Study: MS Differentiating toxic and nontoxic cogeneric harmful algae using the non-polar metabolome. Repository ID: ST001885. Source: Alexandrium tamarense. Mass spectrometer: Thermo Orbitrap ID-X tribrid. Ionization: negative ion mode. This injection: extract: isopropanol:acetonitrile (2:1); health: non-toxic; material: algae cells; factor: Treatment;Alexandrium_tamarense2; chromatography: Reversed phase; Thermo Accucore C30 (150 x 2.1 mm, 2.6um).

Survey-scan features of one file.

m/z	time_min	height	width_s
1073.697	6.00	1.7e5	6
1145.731	6.00	1.4e5	6
731.528	6.01	3.6e5	6
809.609	6.01	2.7e5	10
663.629	6.01	2.7e5	21
647.634	6.01	1.6e5	5
676.552	6.01	1.5e5	5
667.515	6.02	2.9e5	8
716.552	6.03	6.3e5	9
633.619	6.03	5.5e5	14
291.008	6.03	1.6e5	27
308.998	6.03	1.5e5	34
785.536	6.04	4.8e5	5
843.672	6.04	2.0e5	6
493.427	6.06	1.8e5	6
259.002	6.06	1.3e5	30
299.099	6.06	4.8e5	23
323.013	6.06	1.5e5	28
643.496	6.07	1.7e5	4
719.594	6.08	6.0e5	5
1101.741	6.08	1.7e5	5
1147.713	6.09	4.1e5	5
345.104	6.09	2.9e5	22
749.499	6.09	2.5e5	9
661.520	6.09	1.4e5	8
815.641	6.09	1.4e5	17
995.576	6.10	5.6e5	8
293.176	6.10	3.5e5	26
397.889	6.10	1.8e5	5
248.961	6.11	5.1e5	9
873.662	6.11	3.1e5	6
823.646	6.11	3.0e5	4
1003.485	6.11	2.9e5	4
819.672	6.11	2.1e5	4
791.616	6.11	2.1e5	3
727.588	6.11	1.8e5	4
728.540	6.11	1.7e5	3
883.667	6.12	9.5e5	4
693.531	6.12	5.1e5	5
654.500	6.12	4.5e5	5
899.678	6.12	3.0e5	7
723.484	6.12	2.9e5	8
634.622	6.12	2.2e5	15
849.662	6.12	1.7e5	9
897.662	6.12	1.7e5	3
637.557	6.12	1.3e5	3
1180.117	6.13	6.2e5	4
638.553	6.13	5.7e5	4
566.551	6.13	5.5e5	3
670.563	6.13	3.8e5	4
719.555	6.13	2.0e5	3
316.948	6.13	1.4e5	7
797.630	6.14	1.4e5	9
629.547	6.15	5.7e5	4
677.645	6.15	1.8e5	9
733.556	6.15	1.8e5	4
593.082	6.15	1.4e5	11
961.699	6.15	1.4e5	4
898.579	6.17	3.6e5	5
734.560	6.17	1.4e5	4
1579.131	6.18	6.5e5	4
677.545	6.18	5.8e5	6
1576.130	6.18	4.0e5	4
771.614	6.18	3.8e5	6
1978.143	6.18	3.8e5	4
599.528	6.18	3.4e5	6
686.549	6.18	2.2e5	4
626.547	6.18	1.5e5	4
723.535	6.19	9.3e5	5
1079.558	6.19	5.8e5	4
1431.879	6.19	1.9e5	6
583.038	6.19	1.5e5	10
1664.156	6.19	1.5e5	3
764.566	6.20	5.8e5	4
707.527	6.20	5.7e5	5
810.556	6.20	5.0e5	4
1334.749	6.20	2.6e5	5
1396.765	6.20	2.2e5	6
775.515	6.20	1.9e5	4
1125.548	6.20	1.9e5	4
706.531	6.20	1.6e5	4
1097.730	6.20	1.6e5	4
927.550	6.21	5.5e5	5
1057.613	6.21	2.2e5	6
933.683	6.22	7.1e5	6
1011.715	6.23	1.6e5	4
355.019	6.23	1.5e5	30
959.699	6.24	2.4e5	4
1321.329	6.25	4.1e5	4
935.518	6.25	3.2e5	5
715.533	6.25	1.6e5	4
825.662	6.25	1.4e5	7
715.646	6.26	2.3e5	4
881.508	6.26	2.1e5	6
1047.682	6.26	2.1e5	4
996.676	6.27	4.0e5	4
1955.066	6.27	1.4e5	7
692.340	6.28	2.0e5	4
828.657	6.28	1.5e5	7
1904.987	6.30	2.5e5	3
